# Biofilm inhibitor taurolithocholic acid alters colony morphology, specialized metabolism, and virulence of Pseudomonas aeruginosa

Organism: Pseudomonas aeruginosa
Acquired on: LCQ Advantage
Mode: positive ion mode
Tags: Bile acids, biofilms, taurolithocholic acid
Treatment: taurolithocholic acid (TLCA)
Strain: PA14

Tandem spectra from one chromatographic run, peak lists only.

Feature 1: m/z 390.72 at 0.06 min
148.96:999 166.81:136 260.35:112 278.60:813 279.25:139

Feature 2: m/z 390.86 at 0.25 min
111.80:103 149.02:999 166.69:257 278.53:277 298.71:59

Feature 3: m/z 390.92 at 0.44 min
149.01:999 166.70:808 260.74:144 278.52:460 298.53:200

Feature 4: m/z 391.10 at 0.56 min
148.98:999 164.60:73 166.66:357 259.35:301 260.30:251 278.80:214 298.27:72

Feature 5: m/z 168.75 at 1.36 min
92.87:148 106.78:597 109.00:281 121.39:176 122.70:130 132.71:152 135.82:97 149.44:83 150.86:999

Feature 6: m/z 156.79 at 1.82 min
82.75:275 110.94:261 120.87:349 128.86:146 138.37:772 141.92:999

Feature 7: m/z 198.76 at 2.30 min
124.82:158 152.87:145 166.39:119 180.93:999

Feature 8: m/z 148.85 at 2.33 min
72.85:113 102.38:114 116.60:999 120.84:141 129.89:146 130.57:95 131.95:169 134.48:435 138.79:50

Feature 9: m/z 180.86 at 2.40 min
81.01:135 105.00:181 106.09:31 123.03:45 124.85:372 134.81:91 148.68:328 152.87:440 162.90:537 163.95:50 165.43:50 166.40:107 180.90:999

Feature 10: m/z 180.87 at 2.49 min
69.62:101 83.94:39 92.70:42 104.97:119 105.69:32 122.83:314 124.92:273 134.72:40 138.66:41 148.75:147 152.28:112 152.92:452 162.27:65 162.88:370 166.48:51 181.02:999

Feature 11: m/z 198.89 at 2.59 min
124.85:130 152.88:173 166.73:171 170.93:41 180.91:999

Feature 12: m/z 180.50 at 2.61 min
69.85:67 97.96:95 104.66:44 106.31:226 110.97:52 122.91:89 124.83:382 136.82:96 138.90:51 144.86:61 152.68:337 162.67:999 164.66:176 166.22:136 180.15:131

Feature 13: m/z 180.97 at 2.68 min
83.70:85 105.44:15 122.85:162 124.91:378 126.08:38 135.04:16 145.02:27 148.44:179 152.83:278 162.70:93 163.87:49 180.98:999

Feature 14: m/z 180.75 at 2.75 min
86.63:51 104.94:228 110.85:75 122.89:146 124.88:388 148.84:297 151.58:37 152.83:582 162.68:776 181.11:999

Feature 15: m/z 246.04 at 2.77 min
180.99:999 182.04:152 226.94:144

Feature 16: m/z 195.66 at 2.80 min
89.06:282 119.88:193 120.50:42 132.85:148 137.04:46 139.93:80 149.94:54 163.51:999 167.20:48 176.87:578 177.83:186 178.43:273 179.08:216 180.37:150 181.47:777 183.71:80 195.93:86

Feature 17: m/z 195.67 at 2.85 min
57.77:52 88.76:131 116.58:50 119.96:277 132.49:72 134.57:52 152.25:46 158.98:44 162.82:191 163.68:878 176.86:112 178.50:80 180.64:314 181.48:999

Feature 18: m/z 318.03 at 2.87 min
128.76:85 225.94:103 227.29:112 244.12:203 245.08:54 250.41:237 251.30:62 255.05:157 263.73:398 265.17:44 269.42:65 281.20:76 282.90:60 285.86:999 286.60:373

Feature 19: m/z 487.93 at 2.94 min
216.72:99 243.92:889 244.83:478 341.03:999 341.75:93 412.49:68 435.72:67 470.19:66

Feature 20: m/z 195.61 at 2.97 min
92.39:48 106.90:44 119.73:154 124.82:208 132.80:121 148.38:69 158.56:109 162.92:377 163.72:999 166.96:92 176.92:476 178.13:97 179.73:342 180.97:655

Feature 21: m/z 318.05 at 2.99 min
226.11:45 244.13:94 244.83:97 254.82:185 256.02:70 263.46:317 264.09:187 277.40:117 278.14:103 282.93:83 286.15:999 288.49:68 299.10:72 300.44:81 303.78:89 308.75:80 309.43:87 318.00:88

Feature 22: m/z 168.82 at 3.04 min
69.83:543 80.89:57 95.16:128 106.81:164 112.96:52 122.81:80 124.74:63 132.88:127 136.30:66 140.58:120 144.69:51 150.75:999 151.94:155 154.46:211 168.76:76

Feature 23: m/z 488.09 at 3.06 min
142.82:41 216.73:66 244.02:451 244.95:427 322.91:65 340.90:999 342.04:76 469.66:73 471.01:127 473.33:46 478.82:103

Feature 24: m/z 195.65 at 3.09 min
57.68:184 86.57:206 88.90:142 106.80:57 119.94:430 121.42:171 133.19:237 134.86:216 148.81:58 150.62:246 158.86:452 161.74:70 162.72:979 163.70:928 168.72:257 175.87:373 176.77:340 177.65:242 179.92:131 180.64:869 181.63:999 192.28:132

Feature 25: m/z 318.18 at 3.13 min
120.07:55 128.99:64 131.15:45 213.51:111 226.02:231 244.32:279 250.58:119 254.80:696 256.06:49 263.46:654 264.16:188 277.11:169 279.48:45 282.82:154 283.88:126 286.07:999 286.84:528 300.22:144 300.83:87 308.82:95 309.56:251 310.85:50

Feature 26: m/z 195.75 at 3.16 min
119.94:218 132.90:101 158.90:40 163.73:999 166.62:90 176.91:47 178.59:169 180.92:206 181.54:812

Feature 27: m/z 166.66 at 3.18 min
104.91:464 120.03:427 121.08:149 122.59:67 124.44:55 131.95:48 133.77:49 134.78:253 139.03:104 148.16:119 148.81:999 152.46:646

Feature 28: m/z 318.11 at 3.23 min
146.84:43 244.00:143 244.86:87 250.45:98 251.08:75 254.83:318 255.95:45 263.61:423 282.73:89 286.18:999 300.79:149 309.54:132

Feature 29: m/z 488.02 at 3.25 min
146.91:233 188.89:51 216.83:365 243.93:942 244.80:668 254.37:50 341.01:999 342.11:112 445.91:61

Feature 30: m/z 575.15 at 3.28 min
199.97:101 217.00:81 225.27:47 225.93:177 244.71:138 296.02:51 313.26:150 314.01:167 331.04:729 332.18:45 364.24:65 391.51:233 428.11:999 429.04:217 442.22:107 470.13:173 470.95:242 522.83:71 557.24:118 558.25:157 559.15:63 575.28:78
